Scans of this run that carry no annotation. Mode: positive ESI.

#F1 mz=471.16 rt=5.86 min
Product m/z, I
355.0443, 10
369.0605, 10
370.0675, 7
373.0553, 100
374.0587, 13
387.0712, 11
388.0786, 31
389.0822, 4
403.1023, 45
404.1060, 7

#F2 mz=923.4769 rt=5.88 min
Product m/z, I
85.0289, 4
97.0652, 5
327.1416, 46
328.1440, 4
783.4294, 9
801.4395, 100
802.4438, 29
923.4755, 5

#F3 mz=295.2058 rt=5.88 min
Product m/z, I
81.0703, 55
85.0652, 63
107.0858, 23
143.0855, 28
157.1011, 83
171.1165, 23
183.1167, 21
195.1167, 26
197.1323, 18
209.1322, 18
211.1482, 30
215.1429, 27
221.1325, 32
225.1635, 35
237.1637, 20
251.1792, 32
277.1947, 31
295.2053, 100

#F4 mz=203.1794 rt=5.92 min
Product m/z, I
63.9788, 14
69.0705, 12
81.0703, 27
84.9601, 16
93.0702, 10
95.0858, 50
105.0701, 55
107.0857, 22
109.1014, 50
119.0856, 37
121.1012, 21
123.1168, 13
133.1011, 45
147.1167, 100
161.1323, 32
175.1479, 13
185.1322, 11
203.1792, 99

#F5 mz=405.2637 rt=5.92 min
Product m/z, I
67.0547, 57
69.0340, 54
81.0340, 39
81.0703, 100
93.0702, 75
95.0859, 85
105.0701, 57
107.0858, 60
109.1014, 55
119.0857, 65
121.1011, 56
131.0856, 48
133.1011, 55
135.1166, 42
145.1008, 60
147.1165, 51
159.1167, 66
173.1326, 36

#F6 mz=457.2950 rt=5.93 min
Product m/z, I
59.0498, 9
64.0028, 6
67.0547, 12
69.0340, 100
71.0496, 5
81.0702, 6
85.0651, 7
93.0701, 6
95.0494, 39
95.0859, 6
107.0857, 7
109.1012, 5
113.0598, 95
121.1011, 5
127.0752, 9
145.0855, 12
157.1008, 6
295.2056, 14

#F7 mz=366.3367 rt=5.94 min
Product m/z, I
55.0549, 16
67.0547, 49
69.0704, 31
79.0546, 6
81.0703, 73
83.0859, 19
93.0701, 10
95.0858, 67
97.1014, 7
107.0857, 8
109.1013, 29
119.0857, 5
121.1010, 10
123.1167, 12
135.1167, 6
307.2626, 100
308.2656, 13
366.3365, 5

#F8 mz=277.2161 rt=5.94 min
Product m/z, I
55.0549, 17
67.0548, 39
69.0704, 28
79.0546, 51
81.0703, 53
83.0859, 19
93.0702, 100
95.0859, 43
107.0857, 69
109.1013, 24
119.0855, 21
121.1012, 74
133.1010, 18
135.1167, 72
149.1323, 32
192.1461, 21
221.1323, 18
235.1687, 18

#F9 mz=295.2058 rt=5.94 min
Product m/z, I
67.0547, 41
81.0703, 91
85.0652, 73
93.0702, 49
95.0858, 46
105.0700, 33
107.0857, 47
109.1013, 48
143.0855, 29
157.1009, 100
171.1166, 28
211.1480, 31
215.1429, 30
221.1322, 31
225.1636, 43
251.1787, 34
277.1932, 28
295.2052, 99

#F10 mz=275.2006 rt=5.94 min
Product m/z, I
69.0704, 5
93.0702, 5
95.0858, 5
109.1014, 5
111.0806, 22
119.0857, 5
121.1012, 6
123.0804, 8
131.0855, 5
135.0804, 16
147.1168, 5
159.1166, 8
171.1165, 10
181.1221, 7
191.1429, 100
192.1462, 8
217.1584, 5
275.2022, 7

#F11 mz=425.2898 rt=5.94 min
Product m/z, I
55.0549, 21
67.0548, 74
69.0704, 29
79.0547, 24
81.0339, 23
81.0703, 100
83.0496, 29
93.0701, 39
95.0858, 90
97.0287, 50
99.0443, 27
107.0857, 32
109.1013, 46
119.0855, 23
121.1012, 41
123.1169, 27
133.1012, 25
135.1167, 28

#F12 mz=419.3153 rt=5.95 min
Product m/z, I
81.0702, 46
93.0701, 33
95.0858, 71
107.0857, 65
109.1013, 85
119.0856, 39
121.1014, 100
123.1168, 60
133.1012, 35
135.1167, 92
137.1324, 32
147.1166, 39
149.1322, 42
161.1325, 46
175.1481, 41
177.1634, 55
189.1636, 39
191.1791, 49

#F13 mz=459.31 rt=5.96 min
Product m/z, I
59.0497, 10
67.0548, 10
69.0340, 100
71.0497, 5
85.0651, 7
87.0444, 5
95.0494, 40
95.0859, 4
107.0857, 10
113.0598, 92
127.0752, 10
145.0857, 16
145.1002, 5
147.1164, 6
159.1166, 4
189.1272, 5
203.1427, 9
297.2210, 9

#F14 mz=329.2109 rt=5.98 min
Product m/z, I
64.0381, 65
81.0703, 100
93.0700, 33
95.0858, 90
107.0856, 95
119.0857, 29
121.1012, 37
133.1012, 33
145.1010, 46
147.1168, 32
157.1011, 30
159.1169, 32
209.1319, 30
251.1788, 37
267.2099, 29
293.1900, 53
311.2001, 48
329.2098, 34

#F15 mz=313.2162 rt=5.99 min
Product m/z, I
57.0342, 31
57.0706, 100
71.0861, 83
81.0704, 34
85.0653, 34
85.1016, 47
95.0859, 53
107.0857, 37
109.1014, 23
157.1010, 46
195.1166, 28
209.1319, 24
211.1480, 44
225.1636, 40
251.1793, 40
277.1949, 25
295.2054, 96
313.2159, 52

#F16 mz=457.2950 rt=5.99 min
Product m/z, I
59.0498, 9
67.0548, 10
69.0341, 100
71.0497, 4
85.0652, 7
87.0443, 4
95.0495, 39
95.0858, 5
107.0857, 6
109.1013, 4
113.0599, 86
114.0632, 3
127.0754, 7
145.0857, 11
157.1012, 6
159.1167, 4
211.1472, 3
295.2054, 12

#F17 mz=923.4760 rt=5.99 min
Product m/z, I
85.0287, 4
97.0650, 6
113.0600, 3
327.1412, 51
328.1444, 4
783.4290, 9
801.4389, 100
802.4425, 29
923.4731, 4

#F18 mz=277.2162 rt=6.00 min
Product m/z, I
55.0549, 28
67.0548, 66
69.0704, 62
79.0547, 64
81.0340, 50
81.0703, 72
93.0702, 100
95.0495, 44
95.0858, 41
105.0700, 33
107.0857, 70
109.1014, 32
121.1012, 43
133.1011, 30
135.1169, 34
151.1115, 30
221.1323, 29
277.2203, 34

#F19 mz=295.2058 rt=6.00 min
Product m/z, I
67.0548, 25
81.0703, 69
85.0652, 58
93.0702, 28
105.0702, 28
107.0857, 32
143.0854, 24
157.1010, 84
183.1167, 24
195.1167, 20
211.1479, 32
215.1429, 26
221.1322, 32
225.1636, 31
237.1635, 20
251.1789, 36
277.1932, 27
295.2055, 100

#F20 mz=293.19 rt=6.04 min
Product m/z, I
71.0497, 17
81.0702, 22
85.0651, 73
119.0856, 15
143.0853, 13
155.0852, 15
157.1010, 30
195.1165, 20
207.1169, 13
209.1320, 37
221.1325, 13
223.1477, 86
235.1477, 23
249.1631, 52
250.1709, 54
251.1781, 24
275.1796, 30
293.1889, 100

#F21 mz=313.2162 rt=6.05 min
Product m/z, I
57.0705, 57
63.8950, 51
71.0861, 41
81.0703, 48
85.0651, 41
95.0857, 67
107.0857, 89
109.1014, 39
121.1012, 63
123.0804, 46
135.1167, 79
151.1113, 40
157.1010, 58
211.1479, 47
225.1632, 45
251.1790, 44
295.2049, 100
313.2152, 48

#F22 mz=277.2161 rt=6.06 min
Product m/z, I
55.0549, 19
67.0547, 35
69.0704, 33
79.0546, 59
81.0702, 51
83.0859, 15
93.0701, 100
95.0857, 36
105.0700, 19
107.0856, 69
109.1012, 22
119.0854, 19
121.1011, 54
133.1010, 20
135.1166, 58
147.1164, 18
149.1321, 25
277.2159, 30

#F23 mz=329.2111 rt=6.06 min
Product m/z, I
75.0266, 33
81.0703, 100
85.0651, 50
93.0369, 41
95.0857, 53
107.0857, 79
121.1013, 44
135.1164, 37
145.1010, 47
147.1169, 35
149.0963, 31
159.1163, 42
171.1167, 39
203.1427, 37
209.1325, 32
223.1476, 34
293.1905, 57
311.2007, 48

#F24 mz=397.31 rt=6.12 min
Product m/z, I
81.0703, 45
93.0701, 26
95.0858, 100
98.0968, 27
105.0702, 30
107.0857, 68
109.1012, 71
119.0855, 46
121.1012, 66
123.1169, 28
133.1010, 40
135.1168, 51
147.1166, 74
149.1324, 28
159.1167, 31
161.1323, 67
189.1633, 27
191.1791, 57

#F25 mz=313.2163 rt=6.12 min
Product m/z, I
81.0703, 30
85.0652, 34
95.0859, 27
107.0856, 54
121.1010, 20
143.0853, 31
145.1008, 35
157.1013, 49
159.1162, 23
169.1010, 22
171.1164, 24
195.1168, 27
211.1481, 45
218.8678, 29
225.1644, 39
251.1790, 40
295.2054, 100
313.2150, 54

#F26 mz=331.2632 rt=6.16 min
Product m/z, I
69.0704, 32
81.0703, 74
95.0858, 100
101.0600, 32
107.0857, 63
109.1013, 69
119.0853, 39
121.1012, 82
123.1169, 54
133.1010, 46
135.1167, 81
147.1166, 41
149.1323, 46
161.1323, 35
175.1477, 32
189.1637, 44
191.1790, 83
331.2635, 32

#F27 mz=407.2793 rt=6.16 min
Product m/z, I
67.0548, 73
69.0704, 19
79.0546, 19
81.0703, 100
83.0495, 49
93.0702, 37
95.0858, 95
107.0857, 33
109.1013, 60
111.0442, 79
119.0856, 17
121.1012, 36
123.1168, 32
133.1010, 16
135.1167, 30
149.1323, 24
159.1167, 16
261.2207, 20

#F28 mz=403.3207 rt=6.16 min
Product m/z, I
69.0340, 17
81.0703, 10
87.0444, 100
93.0703, 7
95.0858, 22
107.0858, 15
109.1013, 19
121.1012, 20
123.1168, 10
133.1011, 7
135.1167, 20
147.1169, 7
149.1324, 7
161.1323, 8
163.1480, 7
191.1790, 14
283.2628, 28
284.2658, 9

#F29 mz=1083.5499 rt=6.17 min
Product m/z, I
327.1412, 4
471.2195, 35
472.2233, 3
657.3607, 5
943.5032, 7
961.5121, 100
962.5144, 27
1083.5474, 7

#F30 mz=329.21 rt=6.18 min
Product m/z, I
81.0704, 87
85.0653, 43
107.0858, 100
119.0857, 32
131.0856, 33
145.1010, 42
157.1011, 38
159.1169, 38
171.1166, 32
199.1478, 32
203.1428, 42
209.1322, 29
251.1792, 45
267.2103, 31
269.1896, 33
293.1895, 72
311.2005, 58
329.2121, 34

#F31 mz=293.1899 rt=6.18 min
Product m/z, I
71.0497, 17
81.0704, 18
85.0652, 76
143.0854, 13
155.0853, 14
157.1011, 28
181.1012, 13
195.1167, 16
207.1166, 14
209.1323, 44
221.1321, 12
223.1480, 88
235.1478, 29
249.1635, 49
250.1711, 54
251.1783, 23
275.1791, 25
293.1897, 100

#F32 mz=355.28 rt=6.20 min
Product m/z, I
67.0548, 58
69.0705, 50
81.0704, 96
83.0859, 54
93.0703, 31
95.0859, 100
97.1016, 39
107.0857, 40
109.1014, 73
121.1013, 57
123.1168, 35
133.1012, 34
135.1169, 35
147.1170, 28
161.1325, 33
245.2265, 26
263.2368, 26
308.9000, 29

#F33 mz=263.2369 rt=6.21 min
Product m/z, I
57.0706, 18
67.0548, 66
69.0704, 20
81.0704, 96
83.0860, 16
93.0702, 22
95.0859, 100
107.0858, 19
109.1014, 62
119.0857, 16
121.1012, 22
123.1169, 27
133.1011, 22
135.1168, 16
147.1166, 16
161.1324, 15
245.2262, 21
263.2368, 25

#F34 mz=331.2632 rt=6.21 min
Product m/z, I
81.0704, 47
95.0859, 90
107.0858, 40
109.1013, 62
121.1012, 69
123.1168, 41
133.1013, 39
135.1169, 62
145.1009, 41
147.1167, 39
159.1165, 43
161.1327, 34
171.1162, 33
175.1480, 36
189.1635, 38
191.1790, 36
283.2422, 38
295.2421, 100

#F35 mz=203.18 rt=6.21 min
Product m/z, I
69.0705, 6
81.0703, 18
84.9602, 6
93.0702, 12
95.0859, 46
105.0701, 26
107.0857, 28
109.1014, 34
119.0856, 20
121.1012, 18
123.1171, 7
133.1011, 23
147.1167, 50
148.1196, 4
161.1323, 25
175.1480, 11
185.1322, 7
203.1793, 100

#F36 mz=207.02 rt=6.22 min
Product m/z, I
93.0702, 3
95.0858, 4
107.0857, 4
108.0890, 4
109.1012, 3
115.9642, 100
121.1012, 3
122.1046, 5
133.9745, 26
136.1201, 4
149.1321, 4
150.1357, 11
184.0015, 3

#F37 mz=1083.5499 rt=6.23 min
Product m/z, I
327.1416, 5
471.2195, 37
472.2228, 4
657.3614, 5
943.4973, 7
961.5124, 100
962.5151, 27
1083.5491, 5

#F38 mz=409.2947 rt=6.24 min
Product m/z, I
64.0962, 29
67.0547, 100
69.0704, 21
81.0703, 72
85.0652, 31
93.0702, 25
95.0858, 78
107.0857, 31
109.1013, 59
113.0598, 54
121.1012, 31
123.1167, 27
135.1166, 29
147.1171, 21
149.1320, 23
159.1169, 19
173.1320, 20
261.2206, 22

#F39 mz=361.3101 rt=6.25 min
Product m/z, I
71.0497, 28
81.0703, 48
93.0701, 26
95.0859, 100
107.0857, 52
109.1013, 80
113.0963, 44
119.0856, 30
121.1012, 53
123.1168, 38
133.1011, 22
135.1167, 55
147.1170, 21
149.1326, 33
161.1325, 23
163.1482, 32
189.1639, 45
191.1794, 27

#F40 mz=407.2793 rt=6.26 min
Product m/z, I
67.0547, 64
79.0546, 21
81.0703, 74
83.0495, 38
93.0702, 30
95.0858, 70
107.0857, 32
109.1014, 47
111.0442, 100
121.1009, 34
123.1170, 26
131.0854, 18
133.1010, 21
135.1168, 30
145.1007, 20
147.1162, 18
149.1324, 22
261.2216, 23

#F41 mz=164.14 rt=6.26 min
Product m/z, I
72.9376, 13
90.9480, 6
100.0244, 2
107.0855, 3
113.9638, 50
131.9741, 15
135.1041, 2
164.1432, 100

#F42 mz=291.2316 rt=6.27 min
Product m/z, I
63.9652, 26
67.0548, 34
69.0704, 21
79.0546, 51
81.0703, 52
83.0859, 16
91.0544, 16
93.0701, 100
95.0858, 41
105.0700, 16
107.0857, 94
109.1014, 28
119.0856, 19
121.1011, 71
133.1010, 24
135.1166, 88
147.1163, 19
149.1324, 52

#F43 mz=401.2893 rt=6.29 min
Product m/z, I
57.0705, 100
67.0548, 18
69.0340, 10
69.0704, 24
71.0860, 89
81.0338, 9
81.0703, 40
83.0858, 35
85.1015, 62
95.0857, 80
97.0286, 80
97.1014, 18
99.0442, 19
109.0284, 11
109.1012, 42
123.1168, 21
127.0389, 17
283.2625, 37

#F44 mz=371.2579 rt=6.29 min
Product m/z, I
67.0548, 53
69.0705, 40
81.0702, 82
93.0702, 40
95.0858, 75
107.0493, 100
107.0858, 36
109.1013, 50
121.1010, 44
133.0647, 54
145.0645, 83
145.1010, 39
159.0802, 93
173.0957, 61
175.1111, 42
187.1115, 39
283.2626, 53
353.2476, 46

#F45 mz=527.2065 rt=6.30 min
Product m/z, I
103.0542, 7
131.0490, 100
132.0522, 6
165.0181, 6
183.0288, 6
231.0652, 8
241.0488, 6
249.0751, 5
259.0597, 41
269.0799, 9
277.0703, 48
278.0732, 5
283.0596, 6
291.0641, 10
293.0804, 11
345.1129, 4
363.1223, 7
395.1273, 6

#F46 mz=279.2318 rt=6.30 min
Product m/z, I
67.0548, 76
69.0704, 17
71.0860, 22
79.0546, 9
81.0703, 100
83.0859, 12
93.0701, 18
95.0858, 92
99.0806, 13
107.0857, 16
109.1012, 51
121.1013, 16
123.1168, 27
135.1166, 15
137.1322, 12
147.1166, 11
149.0231, 10
149.1322, 10

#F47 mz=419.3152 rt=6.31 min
Product m/z, I
81.0701, 35
93.0701, 42
95.0857, 100
107.0855, 67
109.1013, 93
113.0963, 62
119.0853, 34
121.1011, 54
133.1009, 43
135.1166, 81
147.1168, 45
151.1116, 56
159.1167, 47
161.1320, 31
187.1479, 38
201.1633, 76
203.1789, 93
341.2846, 48

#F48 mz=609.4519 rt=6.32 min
Product m/z, I
67.0548, 81
69.0704, 54
81.0703, 99
93.0701, 66
95.0858, 100
107.0856, 72
109.1012, 63
119.0857, 58
121.1012, 63
133.1011, 56
145.1009, 68
159.1164, 56
171.1166, 69
183.1165, 53
185.1320, 53
197.1320, 59
199.1479, 50
211.1472, 61

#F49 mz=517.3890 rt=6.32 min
Product m/z, I
63.9090, 55
67.0547, 51
81.0702, 95
93.0701, 59
95.0858, 100
107.0857, 88
109.1014, 74
119.0856, 56
121.1011, 68
123.1167, 54
131.0855, 42
133.1012, 59
135.1167, 73
145.1007, 43
147.1165, 52
159.1167, 55
187.1479, 43
191.1788, 57

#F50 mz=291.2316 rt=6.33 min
Product m/z, I
55.0549, 16
63.9543, 26
67.0547, 28
69.0703, 19
79.0547, 48
81.0703, 58
83.0860, 16
93.0701, 100
95.0858, 43
105.0701, 15
107.0857, 77
109.1014, 19
119.0854, 18
121.1012, 76
133.1009, 17
135.1166, 89
147.1167, 19
149.1323, 44

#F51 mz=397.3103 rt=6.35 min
Product m/z, I
81.0703, 53
93.0702, 32
95.0858, 81
105.0701, 50
107.0857, 84
109.1013, 52
119.0856, 49
121.1012, 64
123.1168, 20
133.1010, 37
135.1167, 61
147.1166, 100
149.1323, 30
159.1167, 22
161.1322, 93
191.1792, 94
192.1825, 21
203.1792, 21

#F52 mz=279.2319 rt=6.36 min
Product m/z, I
55.0185, 9
55.0549, 11
57.0705, 10
67.0548, 84
69.0704, 37
79.0547, 13
81.0703, 100
83.0859, 20
93.0702, 25
95.0858, 94
107.0857, 26
109.1013, 55
121.1012, 21
123.1168, 26
135.1166, 16
137.1323, 11
149.0231, 20
153.1271, 12

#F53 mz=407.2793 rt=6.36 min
Product m/z, I
55.0549, 14
65.0391, 11
67.0547, 68
69.0705, 15
81.0703, 86
83.0495, 100
83.0858, 10
93.0702, 15
95.0858, 87
107.0856, 17
109.1013, 64
111.0441, 64
121.1012, 16
123.1168, 40
133.1012, 10
135.1166, 16
137.1324, 16
279.2316, 16

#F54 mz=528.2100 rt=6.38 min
Product m/z, I
103.0543, 8
131.0489, 100
132.0523, 14
165.0178, 6
183.0285, 6
217.0493, 4
231.0646, 8
241.0487, 4
249.0752, 4
259.0594, 35
260.0626, 9
269.0801, 8
277.0699, 41
278.0734, 10
283.0594, 5
291.0646, 8
293.0801, 10
363.1218, 5

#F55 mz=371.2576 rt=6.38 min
Product m/z, I
67.0547, 48
69.0704, 33
81.0703, 65
93.0701, 34
95.0857, 68
107.0492, 100
107.0855, 28
109.1013, 33
121.1011, 32
131.0854, 38
133.0646, 36
145.0645, 70
157.0646, 28
159.0802, 80
165.0543, 88
173.0959, 54
187.1114, 37
353.2471, 44

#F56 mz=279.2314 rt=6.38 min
Product m/z, I
55.0548, 6
67.0547, 79
68.0581, 6
69.0704, 11
79.0546, 5
81.0702, 100
82.0735, 9
83.0858, 7
93.0701, 8
95.0857, 89
96.0890, 10
107.0856, 8
109.1012, 54
110.1045, 8
121.1011, 8
123.1167, 25
135.1166, 7
137.1321, 8

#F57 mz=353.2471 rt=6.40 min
Product m/z, I
67.0547, 33
69.0704, 26
81.0702, 44
93.0702, 25
95.0857, 40
131.0853, 25
141.0696, 44
143.0853, 26
145.1007, 25
155.0852, 57
169.1009, 76
181.1007, 25
183.1164, 70
185.0956, 25
197.1321, 55
211.1479, 38
335.2355, 25
353.2466, 100

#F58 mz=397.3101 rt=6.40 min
Product m/z, I
63.8941, 30
69.0704, 26
81.0702, 57
93.0702, 38
95.0858, 88
98.0967, 25
105.0700, 48
107.0857, 86
109.1013, 55
119.0856, 49
121.1011, 65
123.1169, 24
133.1011, 42
135.1167, 72
147.1165, 100
149.1322, 30
161.1321, 88
191.1791, 88

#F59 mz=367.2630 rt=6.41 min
Product m/z, I
81.0702, 47
93.0701, 72
95.0494, 39
95.0858, 60
105.0700, 62
107.0856, 64
109.1013, 51
119.0855, 100
121.1011, 53
131.0854, 58
133.1010, 66
143.0853, 30
145.1011, 71
157.1010, 53
159.1165, 49
161.0958, 49
171.1166, 34
173.1321, 35

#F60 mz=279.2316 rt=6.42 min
Product m/z, I
55.0548, 6
63.9793, 9
67.0547, 76
69.0704, 10
79.0546, 5
81.0703, 100
83.0859, 9
93.0701, 10
95.0857, 88
96.0891, 4
107.0857, 8
109.1012, 58
121.1012, 8
123.1168, 28
135.1167, 8
137.1324, 8
149.0231, 8
149.1324, 6

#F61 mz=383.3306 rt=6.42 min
Product m/z, I
69.0704, 27
81.0703, 73
93.0702, 39
95.0857, 100
105.0699, 32
107.0855, 54
109.1012, 62
119.0853, 42
121.1012, 57
123.1166, 40
133.1011, 33
135.1165, 36
137.1323, 48
145.1009, 39
147.1165, 33
149.1322, 40
159.1165, 30
161.1320, 30

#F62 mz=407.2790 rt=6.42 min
Product m/z, I
55.0549, 17
64.9409, 11
65.0391, 13
67.0547, 63
69.0703, 14
81.0703, 86
83.0495, 100
93.0701, 17
95.0858, 80
107.0859, 15
109.1013, 61
111.0442, 58
121.1011, 13
123.1169, 40
135.1171, 11
137.1327, 14
173.1329, 11
279.2319, 12

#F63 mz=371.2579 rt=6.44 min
Product m/z, I
67.0547, 63
69.0703, 40
81.0702, 77
93.0701, 49
95.0858, 82
105.0699, 33
107.0492, 100
107.0855, 48
109.1012, 48
121.1011, 42
131.0853, 40
133.0647, 45
145.0646, 74
145.1009, 38
159.0803, 82
173.0959, 51
187.1117, 41
353.2469, 51

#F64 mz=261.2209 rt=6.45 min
Product m/z, I
67.0547, 56
79.0546, 63
81.0702, 85
93.0701, 100
95.0857, 66
107.0856, 89
109.1012, 38
119.0855, 30
121.1011, 100
131.0854, 32
133.1009, 30
135.1166, 78
147.1165, 30
149.1321, 69
161.1320, 42
163.1477, 42
243.2102, 59
261.2206, 80

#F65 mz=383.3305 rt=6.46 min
Product m/z, I
81.0702, 65
93.0701, 30
95.0857, 100
105.0700, 30
107.0856, 46
109.1012, 48
119.0854, 44
121.1011, 46
123.1167, 33
133.1010, 31
135.1166, 45
137.1322, 40
147.1165, 34
149.1322, 44
159.1165, 20
161.1321, 34
175.1478, 26
191.1790, 28

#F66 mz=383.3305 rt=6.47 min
Product m/z, I
81.0703, 63
93.0702, 26
95.0858, 100
105.0699, 28
107.0857, 45
109.1013, 49
119.0856, 42
121.1011, 45
123.1168, 36
133.1010, 29
135.1167, 41
137.1322, 46
147.1167, 29
149.1322, 41
159.1165, 21
161.1322, 31
175.1478, 27
191.1793, 27

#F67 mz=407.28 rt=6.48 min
Product m/z, I
55.0549, 17
64.0019, 28
67.0547, 67
69.0704, 17
81.0703, 99
83.0495, 81
93.0702, 15
95.0858, 100
107.0857, 23
109.1013, 67
111.0442, 75
119.0853, 18
121.1012, 23
123.1170, 39
131.0852, 15
133.1013, 15
135.1164, 19
147.1164, 17

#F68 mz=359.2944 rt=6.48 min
Product m/z, I
81.0703, 34
95.0858, 73
107.0857, 24
109.1013, 54
119.0857, 26
121.1012, 34
123.1168, 25
147.1166, 36
149.1324, 27
161.1323, 65
163.1480, 32
175.1480, 32
177.1636, 26
189.1636, 90
191.1791, 35
203.1792, 43
217.1949, 67
299.2729, 100

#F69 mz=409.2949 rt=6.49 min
Product m/z, I
67.0548, 100
81.0703, 56
85.0652, 45
93.0701, 13
95.0495, 16
95.0858, 53
107.0858, 11
109.1013, 42
111.0444, 11
113.0598, 81
121.1011, 13
123.1169, 26
131.0700, 11
135.1169, 11
137.1322, 9
149.1323, 9
261.2202, 11
279.2310, 11

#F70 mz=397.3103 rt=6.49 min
Product m/z, I
81.0703, 53
93.0701, 38
95.0858, 83
105.0701, 52
107.0857, 84
109.1013, 52
119.0855, 50
121.1011, 65
133.1010, 41
135.1166, 63
147.1166, 100
149.1324, 28
159.1164, 24
161.1322, 94
189.1633, 23
191.1791, 97
192.1827, 24
203.1791, 26

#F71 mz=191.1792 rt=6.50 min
Product m/z, I
55.0548, 6
69.0704, 30
81.0703, 18
83.0860, 16
93.0702, 22
95.0858, 69
97.1013, 12
105.9632, 5
107.0857, 43
109.1013, 42
121.1012, 75
122.1047, 5
123.1169, 8
135.1167, 67
145.1008, 5
149.1322, 19
163.0273, 5
191.1791, 100

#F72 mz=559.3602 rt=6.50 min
Product m/z, I
161.0933, 15
162.1015, 7
176.1170, 17
191.1045, 4
247.1300, 25
247.1662, 6
261.1466, 9
261.1814, 15
262.1537, 31
263.1613, 100
264.1639, 8
275.1971, 4
277.1402, 4
319.1875, 69
320.1917, 9
321.2026, 9
513.3538, 3
559.3590, 52

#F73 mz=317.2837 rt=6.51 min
Product m/z, I
69.0703, 23
81.0702, 79
93.0698, 28
95.0858, 100
107.0857, 52
109.1013, 67
119.0853, 23
121.1012, 36
123.1169, 49
133.1011, 23
135.1165, 38
137.1323, 66
147.1169, 25
149.1322, 39
161.1325, 39
163.1473, 24
175.1478, 24
299.2721, 27

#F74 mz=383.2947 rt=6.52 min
Product m/z, I
69.0705, 24
81.0703, 56
93.0702, 45
95.0858, 100
105.0701, 43
107.0857, 81
109.1013, 60
119.0856, 46
121.1012, 84
123.1169, 30
133.1011, 81
135.1168, 71
147.1167, 68
149.1323, 35
159.1166, 26
161.1322, 29
189.1636, 24
191.1792, 100

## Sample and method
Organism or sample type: Euphorbiaceae
Acquired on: Q-Exactive Plus
Preparation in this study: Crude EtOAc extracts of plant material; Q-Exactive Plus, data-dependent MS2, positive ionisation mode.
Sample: method: Q-Exactive Plus, ddMS2, positive mode; extract: ethyl acetate; material: plant crude extract; setting: New Caledonia
Project: New Caledonian Euphorbiaceae part1
MassIVE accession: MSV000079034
